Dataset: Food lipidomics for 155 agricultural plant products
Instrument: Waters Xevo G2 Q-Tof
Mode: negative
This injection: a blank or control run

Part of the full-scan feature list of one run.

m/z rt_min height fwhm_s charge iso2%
106.040 2.54 2.0e2 2 - -
263.887 2.55 2.0e2 3 - -
320.714 2.55 3.6e2 2 - -
150.066 2.55 3.0e2 1 - -
322.718 2.55 2.4e2 2 - -
122.893 2.55 2.3e2 2 - -
610.361 2.55 1.9e2 3 - -
255.824 2.56 2.8e2 3 - -
137.009 2.56 1.9e2 2 - -
189.860 2.58 4.4e2 2 - -
199.803 2.58 4.2e2 4 - -
695.469 2.58 2.2e2 2 - -
134.036 2.58 3.0e2 1 - -
216.881 2.58 2.4e2 2 - -
164.833 2.58 2.2e2 2 - -
142.873 2.59 1.4e2 2 - -
144.882 2.59 3.2e2 2 - -
320.711 2.59 2.9e2 2 - -
134.863 2.60 1.9e2 2 - -
221.843 2.60 4.3e2 1 - -
695.455 2.60 2.0e2 2 - -
107.024 2.60 2.4e2 3 - -
143.865 2.61 3.9e2 1 - -
122.035 2.61 1.8e2 2 - -
318.715 2.62 2.2e2 1 - -
245.891 2.62 2.3e2 1 - -
671.450 2.62 1.9e2 2 - -
120.057 2.62 1.5e2 1 - -
148.053 2.63 2.7e2 2 - -
401.923 2.63 2.0e2 2 - -
669.445 2.63 1.7e2 3 - -
214.881 2.63 4.2e2 3 - -
186.856 2.63 1.4e2 2 - -
143.863 2.64 4.2e2 1 - -
168.887 2.64 3.2e2 2 - -
324.713 2.64 2.0e2 2 - -
123.057 2.64 1.9e2 3 - -
671.476 2.65 2.7e2 2 - -
610.370 2.65 2.1e2 2 - -
220.844 2.65 1.4e2 4 - -
130.039 2.65 2.5e2 2 - -
121.037 2.65 2.0e2 2 - -
299.864 2.66 1.9e2 2 - -
216.874 2.66 1.8e2 2 - -
257.818 2.67 4.5e2 7 - -
168.884 2.67 2.9e2 8 - -
122.894 2.67 1.5e2 4 - -
318.719 2.68 2.9e2 2 - -
134.038 2.68 2.0e2 6 - -
106.042 2.68 2.1e2 1 - -
297.866 2.69 2.8e2 2 - -
299.206 2.69 1.4e2 2 - -
669.445 2.69 1.5e2 2 - -
137.005 2.70 1.5e2 3 - -
261.892 2.71 2.7e2 6 - -
121.040 2.71 1.9e2 2 - -
320.716 2.72 3.6e2 7 - -
245.890 2.72 2.4e2 1 - -
297.871 2.74 1.8e2 4 - -
259.810 2.74 3.7e2 3 - -
245.899 2.74 2.7e2 2 - -
164.838 2.75 1.6e2 4 - -
191.856 2.75 1.5e2 1 - -
146.966 2.75 1.4e2 1 - -
137.011 2.75 3.9e2 2 - -
671.463 2.75 2.6e2 4 - -
107.024 2.76 3.5e2 2 - -
216.875 2.76 1.5e2 3 - -
195.909 2.77 3.3e2 2 - -
465.298 2.77 2.9e2 2 - -
164.835 2.77 2.2e2 7 - -
185.863 2.77 1.4e2 2 - -
693.443 2.79 1.8e2 2 - -
148.047 2.79 1.6e2 2 - -
299.198 2.80 1.5e2 1 - -
136.052 2.80 2.2e2 3 - -
318.722 2.80 1.9e2 4 - -
257.817 2.81 4.1e2 2 - -
130.041 2.81 3.1e2 2 - -
168.887 2.81 4.4e2 3 - -
142.886 2.81 2.0e2 3 - -
144.880 2.82 2.9e2 2 - -
299.858 2.82 1.3e2 2 - -
320.705 2.82 1.5e2 3 - -
671.457 2.82 3.0e2 3 - -
137.011 2.82 2.9e2 3 - -
122.890 2.83 3.8e2 2 - -
320.722 2.83 2.6e2 3 - -
182.834 2.84 2.4e2 3 - -
144.883 2.84 1.8e2 2 - -
214.879 2.84 2.9e2 4 - -
297.867 2.84 1.6e2 2 - -
141.870 2.85 2.9e2 5 - -
137.010 2.85 2.8e2 2 - -
123.057 2.87 2.7e2 3 - -
671.464 2.87 2.8e2 2 - -
201.801 2.87 2.0e2 4 - -
693.442 2.87 2.0e2 1 - -
137.005 2.88 3.0e2 3 - -
245.893 2.88 2.9e2 2 - -
432.624 2.88 1.5e2 4 - -
107.027 2.88 1.4e2 2 - -
142.882 2.89 4.4e2 2 - -
320.717 2.89 3.4e2 2 - -
141.866 2.89 3.2e2 2 - -
224.833 2.89 1.6e2 4 - -
195.905 2.89 1.6e2 3 - -
106.041 2.89 1.9e2 3 - -
144.881 2.90 3.5e2 4 - -
261.891 2.90 1.8e2 2 - -
182.838 2.90 1.3e2 2 - -
123.057 2.91 2.3e2 2 - -
164.839 2.91 2.2e2 2 - -
146.966 2.91 1.7e2 4 - -
695.467 2.91 1.8e2 3 - -
671.453 2.92 2.2e2 2 - -
245.891 2.92 1.7e2 2 - -
669.447 2.92 1.8e2 2 - -
186.857 2.92 1.6e2 1 - -
255.236 2.93 3.4e2 2 - -
119.024 2.93 1.3e2 3 - -
257.815 2.93 3.9e2 4 - -
191.855 2.94 1.7e2 4 - -
214.881 2.94 4.1e2 4 - -
299.865 2.95 4.1e2 1 - -
134.036 2.95 3.9e2 2 - -
696.465 2.95 2.4e2 2 - -
243.901 2.96 4.0e2 2 - -
320.713 2.96 3.0e2 4 - -
144.883 2.97 4.5e2 1 - -
142.885 2.97 2.5e2 2 - -
123.052 2.97 2.3e2 2 - -
214.876 2.97 4.0e2 5 - -
259.817 2.98 2.3e2 4 - -
127.048 2.98 2.2e2 1 - -
143.866 2.98 2.5e2 1 - -
214.882 2.99 2.2e2 3 - -
245.895 2.99 3.6e2 3 - -
257.819 3.00 3.4e2 2 - -
297.864 3.00 1.9e2 1 - -
146.964 3.00 2.4e2 2 - -
189.847 3.00 2.3e2 2 - -
130.045 3.00 1.4e2 3 - -
322.715 3.01 3.2e2 6 - -
168.885 3.01 2.2e2 2 - -
201.804 3.02 2.1e2 2 - -
299.873 3.02 2.7e2 1 - -
148.050 3.02 1.4e2 5 - -
144.878 3.03 3.6e2 1 - -
164.833 3.03 2.5e2 3 - -
123.057 3.03 2.0e2 4 - -
671.466 3.04 4.3e2 2 - -
223.844 3.04 2.5e2 3 - -
141.868 3.04 4.2e2 7 - -
261.889 3.04 3.5e2 4 - -
116.022 3.04 1.4e2 2 - -
324.704 3.05 2.2e2 2 - -
168.881 3.05 2.0e2 2 - -
179.842 3.05 1.8e2 2 - -
146.966 3.05 2.0e2 4 - -
110.036 3.06 2.4e2 1 - -
697.481 3.06 2.3e2 4 - -
183.007 3.06 2.1e2 1 - -
123.054 3.06 2.1e2 2 - -
673.481 3.06 1.5e2 2 - -
214.878 3.07 2.4e2 3 - -
257.818 3.09 3.8e2 4 - -
263.885 3.09 3.5e2 2 - -
189.856 3.09 4.2e2 3 - -
142.883 3.09 2.9e2 1 - -
148.048 3.09 2.0e2 2 - -
263.893 3.09 1.9e2 2 - -
146.966 3.10 3.2e2 2 - -
669.454 3.10 2.8e2 2 - -
137.005 3.10 1.6e2 2 - -
124.053 3.11 2.9e2 3 - -
245.895 3.11 1.4e2 2 - -
191.855 3.12 2.4e2 2 - -
695.465 3.12 2.0e2 1 - -
223.840 3.12 2.6e2 3 - -
186.856 3.13 1.3e2 3 - -
669.444 3.14 3.0e2 2 - -
106.039 3.14 2.8e2 2 - -
216.876 3.14 1.6e2 3 - -
107.025 3.15 1.8e2 3 - -
134.863 3.15 1.8e2 1 - -
144.058 3.16 1.3e2 2 - -
124.047 3.16 1.8e2 1 - -
160.843 3.16 4.1e2 5 - -
245.889 3.16 2.5e2 2 - -
182.839 3.16 2.4e2 4 - -
141.022 3.16 1.9e2 1 - -
137.007 3.16 1.8e2 2 - -
106.041 3.17 1.9e2 6 - -
671.437 3.18 3.0e2 2 - -
670.451 3.18 1.6e2 3 - -
143.864 3.18 3.9e2 4 - -
119.026 3.18 1.6e2 1 - -
121.041 3.18 2.2e2 2 - -
218.877 3.18 1.3e2 2 - -
223.845 3.19 4.0e2 2 - -
141.871 3.19 4.0e2 2 - -
261.891 3.20 2.1e2 3 - -
197.907 3.20 1.6e2 2 - -
146.968 3.20 3.3e2 2 - -
168.888 3.20 1.8e2 2 - -
216.912 3.20 1.6e2 1 - -
693.443 3.21 2.8e2 3 - -
134.038 3.21 2.6e2 1 - -
324.712 3.21 2.3e2 3 - -
142.884 3.21 3.2e2 2 - -
146.962 3.21 2.6e2 2 - -
164.836 3.22 1.7e2 2 - -
189.862 3.22 3.1e2 2 - -
142.881 3.22 2.5e2 4 - -
121.041 3.22 2.3e2 2 - -
148.049 3.23 2.8e2 2 - -
168.988 3.23 2.2e2 3 - -
257.819 3.24 4.6e2 8 - -
144.881 3.24 2.6e2 4 - -
695.469 3.24 2.5e2 2 - -
223.837 3.24 1.8e2 5 - -
671.456 3.24 4.2e2 5 - -
263.885 3.24 3.0e2 5 - -
148.053 3.24 1.9e2 3 - -
672.458 3.25 3.6e2 2 - -
143.865 3.25 2.3e2 3 - -
130.039 3.25 2.1e2 2 - -
124.050 3.25 2.1e2 1 - -
214.883 3.25 1.3e2 5 - -
121.041 3.26 1.9e2 3 - -
299.199 3.26 2.2e2 5 - -
164.838 3.27 1.5e2 3 - -
222.837 3.28 1.5e2 3 - -
697.485 3.28 1.8e2 1 - -
299.861 3.28 2.5e2 3 - -
106.043 3.28 1.7e2 2 - -
141.867 3.29 3.7e2 3 - -
671.445 3.29 3.5e2 2 - -
142.882 3.30 4.1e2 3 - -
201.804 3.30 1.8e2 3 - -
144.052 3.30 2.5e2 1 - -
137.012 3.31 1.9e2 4 - -
734.469 3.31 1.7e2 2 - -
263.891 3.31 1.7e2 2 - -
182.837 3.31 1.6e2 2 - -
181.934 3.31 1.6e2 1 - -
130.040 3.31 1.4e2 3 - -
107.022 3.31 2.2e2 2 - -
136.052 3.31 2.6e2 2 - -
324.710 3.31 2.3e2 2 - -
257.821 3.32 3.2e2 2 - -
671.462 3.33 3.6e2 2 - -
693.456 3.33 1.7e2 3 - -
106.042 3.33 2.2e2 2 - -
695.459 3.34 3.9e2 2 - -
297.865 3.34 2.6e2 2 - -
164.835 3.34 2.0e2 2 - -
693.428 3.34 1.8e2 2 - -
110.039 3.34 1.8e2 2 - -
134.038 3.34 1.7e2 3 - -
146.966 3.35 2.5e2 2 - -
324.719 3.35 2.5e2 1 - -
220.846 3.36 2.4e2 2 - -
142.884 3.36 2.1e2 1 - -
259.820 3.37 2.2e2 3 - -
693.446 3.38 2.8e2 1 - -
107.024 3.38 2.7e2 3 - -
261.887 3.38 1.8e2 2 - -
162.067 3.38 2.6e2 2 - -
695.471 3.39 2.1e2 2 - -
158.978 3.39 2.0e2 3 - -
141.865 3.39 3.4e2 3 - -
671.463 3.39 2.2e2 2 - -
137.009 3.39 1.9e2 4 - -
216.882 3.40 2.8e2 2 - -
299.857 3.40 2.1e2 2 - -
121.044 3.40 2.1e2 2 - -
318.719 3.40 2.0e2 4 - -
430.622 3.41 1.5e2 2 - -
189.857 3.41 4.5e2 4 - -
243.901 3.42 4.3e2 3 - -
164.836 3.42 2.2e2 3 - -
696.470 3.42 1.4e2 2 - -
143.866 3.42 2.1e2 2 - -
148.051 3.43 1.8e2 3 - -
120.056 3.43 1.4e2 2 - -
142.881 3.43 2.3e2 3 - -
673.468 3.43 1.5e2 2 - -
669.449 3.44 3.2e2 2 - -
146.965 3.44 2.2e2 5 - -
318.724 3.44 1.4e2 3 - -
299.198 3.44 2.0e2 6 - -
122.038 3.45 1.7e2 4 - -
139.008 3.45 1.4e2 1 - -
694.452 3.45 1.9e2 1 - -
671.459 3.46 3.7e2 4 - -
121.040 3.46 3.0e2 3 - -
164.842 3.46 2.1e2 2 - -
259.817 3.46 4.4e2 1 - -
181.941 3.46 3.7e2 2 - -
144.883 3.46 2.9e2 5 - -
299.868 3.47 2.9e2 2 - -
322.714 3.47 3.7e2 4 - -
189.856 3.47 2.3e2 3 - -
130.042 3.47 1.7e2 6 - -
120.058 3.47 1.3e2 4 - -
119.028 3.48 2.3e2 3 - -
136.049 3.48 1.5e2 5 - -
160.842 3.49 4.5e2 3 - -
134.034 3.49 2.6e2 7 - -
297.868 3.50 2.4e2 1 - -
322.717 3.50 4.0e2 2 - -
672.450 3.50 1.5e2 2 - -
169.880 3.50 1.4e2 2 - -
220.844 3.51 1.4e2 2 - -
141.867 3.51 4.4e2 1 - -
255.814 3.51 4.1e2 2 - -
137.037 3.51 2.2e2 2 - -
107.023 3.52 2.3e2 2 - -
123.052 3.52 1.9e2 2 - -
670.457 3.52 1.4e2 4 - -
669.438 3.52 2.4e2 5 - -
672.477 3.52 1.4e2 1 - -
981.561 3.52 2.3e2 1 - -
693.443 3.53 3.5e2 2 - -
107.027 3.53 1.7e2 3 - -
201.806 3.53 1.4e2 1 - -
297.873 3.53 2.0e2 2 - -
142.883 3.54 1.8e2 3 - -
121.045 3.55 1.3e2 4 - -
143.866 3.55 2.3e2 3 - -
318.714 3.55 1.6e2 2 - -
136.052 3.56 2.2e2 2 - -
243.903 3.56 2.4e2 2 - -
130.038 3.57 1.4e2 2 - -
134.035 3.57 2.1e2 2 - -
199.806 3.57 4.2e2 4 - -
216.878 3.57 2.1e2 3 - -
216.884 3.58 3.8e2 3 - -
669.450 3.58 3.5e2 3 - -
146.967 3.58 3.1e2 3 - -
170.883 3.58 3.0e2 2 - -
263.887 3.58 2.0e2 2 - -
137.009 3.59 1.5e2 2 - -
693.449 3.59 2.2e2 2 - -
201.802 3.59 1.6e2 3 - -
324.717 3.60 2.2e2 2 - -
189.856 3.60 4.1e2 2 - -
322.715 3.60 3.1e2 5 - -
160.843 3.60 4.4e2 4 - -
222.838 3.60 1.5e2 3 - -
223.834 3.61 2.1e2 2 - -
144.879 3.61 2.8e2 5 - -
695.459 3.62 4.4e2 2 - -
162.839 3.62 3.1e2 3 - -
181.932 3.62 1.6e2 2 - -
299.872 3.62 3.1e2 2 - -
130.042 3.62 2.9e2 2 - -
259.816 3.63 1.9e2 1 - -
142.039 3.63 1.8e2 2 - -
734.456 3.63 1.4e2 1 - -
144.881 3.64 3.5e2 1 - -
107.023 3.64 3.4e2 2 - -
106.040 3.64 2.2e2 5 - -
148.049 3.65 2.4e2 4 - -
430.624 3.65 2.4e2 2 - -
137.010 3.65 1.5e2 2 - -
146.971 3.65 2.8e2 2 - -
146.966 3.66 3.3e2 3 - -
182.837 3.66 2.2e2 3 - -
136.052 3.66 2.0e2 2 - -
695.448 3.66 2.5e2 2 - -
297.870 3.67 1.6e2 2 - -
142.882 3.67 2.7e2 7 - -
144.879 3.67 4.0e2 2 - -
261.895 3.67 2.0e2 2 - -
245.899 3.68 2.9e2 1 - -
223.839 3.68 1.5e2 2 - -
188.854 3.68 1.5e2 2 - -
672.468 3.69 1.9e2 3 - -
121.042 3.69 2.8e2 3 - -
201.799 3.69 2.0e2 1 - -
137.007 3.69 1.5e2 2 - -
167.879 3.69 1.4e2 2 - -
259.815 3.70 2.9e2 2 - -
134.036 3.70 2.3e2 4 - -
299.202 3.71 2.4e2 2 - -
261.888 3.71 2.6e2 3 - -
164.836 3.71 2.0e2 2 - -
671.460 3.72 4.0e2 4 - -
299.859 3.72 3.6e2 2 - -
223.837 3.73 2.5e2 3 - -
130.040 3.73 1.8e2 2 - -
670.454 3.73 1.3e2 2 - -
137.033 3.73 2.6e2 2 - -
216.914 3.73 1.6e2 1 - -
214.881 3.75 1.4e2 2 - -
401.919 3.75 1.7e2 2 - -
672.474 3.76 2.3e2 2 - -
